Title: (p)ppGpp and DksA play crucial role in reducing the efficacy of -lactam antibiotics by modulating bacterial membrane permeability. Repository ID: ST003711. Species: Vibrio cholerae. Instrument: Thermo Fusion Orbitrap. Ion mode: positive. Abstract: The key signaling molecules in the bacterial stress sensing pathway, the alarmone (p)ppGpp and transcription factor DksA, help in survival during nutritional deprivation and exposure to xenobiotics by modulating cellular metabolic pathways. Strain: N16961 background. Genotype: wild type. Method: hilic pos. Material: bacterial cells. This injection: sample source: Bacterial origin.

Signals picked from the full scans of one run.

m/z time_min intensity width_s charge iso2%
754.6334 3.50 9.2e3 14 - -
590.7948 3.50 8.8e3 16 - -
343.1978 3.50 8.5e3 11 - -
107.0856 3.50 8.4e3 136 - -
660.7328 3.50 8.4e3 12 - -
782.8077 3.50 7.9e3 19 - -
144.1383 3.50 7.4e3 137 - -
685.2035 3.50 7.0e3 151 - -
343.3107 3.50 6.2e3 9 - -
813.7197 3.50 5.6e3 35 - -
380.9764 3.53 6.9e4 19 1 40
227.0428 3.53 6.6e4 12 - -
305.0283 3.53 3.1e4 23 - -
189.0870 3.53 3.0e4 12 - -
530.8388 3.53 2.9e4 19 - -
421.6683 3.53 2.3e4 98 - -
211.0688 3.53 2.0e4 12 - -
512.8675 3.53 1.9e4 19 - -
445.9513 3.53 1.8e4 19 - -
604.7715 3.53 1.8e4 19 - -
456.9064 3.53 1.4e4 19 - -
602.7741 3.53 1.4e4 16 - -
402.9585 3.53 1.4e4 16 - -
366.9998 3.53 1.3e4 19 - -
187.1264 3.53 1.0e4 202 - -
141.1638 3.53 9.8e3 74 - -
494.8623 3.53 9.0e3 14 - -
306.2428 3.53 8.7e3 158 - -
314.7988 3.53 8.6e3 74 - -
124.0825 3.53 7.8e3 53 - -
146.0812 3.53 7.8e3 27 - -
300.2017 3.53 7.7e3 48 - -
226.1590 3.53 7.6e3 46 - -
429.9775 3.53 7.6e3 18 - -
205.0858 3.53 7.2e3 35 - -
178.1227 3.53 6.5e3 21 - -
422.9274 3.53 6.1e3 12 - -
409.2716 3.53 5.5e3 34 - -
385.3425 3.56 2.8e4 12 - -
138.0428 3.56 2.2e4 21 - -
514.8649 3.56 1.8e4 21 - -
314.1459 3.56 1.4e4 18 - -
454.9091 3.56 1.3e4 21 - -
664.7271 3.56 1.2e4 21 - -
292.2200 3.56 9.4e3 259 - -
438.9351 3.56 8.8e3 16 - -
144.0656 3.56 8.1e3 7 - -
812.5916 3.56 8.0e3 16 - -
153.1274 3.56 7.4e3 140 - -
130.0499 3.56 6.9e3 11 - -
736.6620 3.56 6.3e3 14 - -
724.9877 3.56 5.8e3 11 - -
418.9324 3.59 4.0e4 23 - -
162.0761 3.59 2.7e4 11 - -
537.1685 3.59 2.6e4 19 - -
308.0411 3.59 2.4e4 19 - -
270.0851 3.59 1.7e4 19 - -
485.2576 3.59 1.6e4 174 - -
680.7014 3.59 1.4e4 19 - -
440.9325 3.59 7.1e3 14 - -
922.3610 3.59 6.3e3 16 - -
327.1411 3.62 4.6e4 21 - -
267.0723 3.62 3.5e4 21 - -
365.0025 3.62 3.0e4 21 - -
310.0454 3.62 1.7e4 21 - -
576.1283 3.62 1.0e4 14 - -
216.1594 3.62 8.8e3 18 - -
404.1427 3.62 8.4e3 19 - -
233.1496 3.65 1.5e4 9 - -
139.0754 3.68 5.6e3 9 - -
260.1605 3.70 2.1e4 27 - -
314.0918 3.70 1.1e4 16 - -
132.0656 3.70 6.2e3 28 - -
284.2948 3.73 7.8e3 110 - -
367.2381 3.76 3.0e4 158 - -
261.1961 3.76 1.7e4 12 - -
681.4837 3.76 1.7e4 162 - -
125.0710 3.76 7.2e3 105 - -
701.4100 3.76 6.7e3 20 - -
153.0407 3.76 6.0e3 11 - -
204.9277 3.76 5.6e3 46 - -
611.1854 3.76 5.5e3 12 - -
258.1700 3.79 6.0e4 12 1 -
333.3000 3.79 3.0e4 287 - -
213.0272 3.79 2.0e4 14 - -
413.8076 3.82 1.1e4 14 - -
411.8103 3.82 9.7e3 14 - -
616.4069 3.82 7.9e3 34 - -
397.8337 3.82 7.5e3 11 - -
362.9740 3.82 7.0e3 82 - -
248.0181 3.82 6.7e3 12 - -
115.0885 3.82 6.2e3 50 - -
219.0027 3.82 6.0e3 11 - -
890.4128 3.82 5.6e3 9 - -
174.0387 3.85 5.8e4 18 - -
153.0538 3.85 1.8e4 18 - -
191.0096 3.85 1.2e4 18 - -
210.1098 3.85 1.1e4 16 - -
236.1572 3.85 1.0e4 18 - -
341.0621 3.85 6.7e3 11 - -
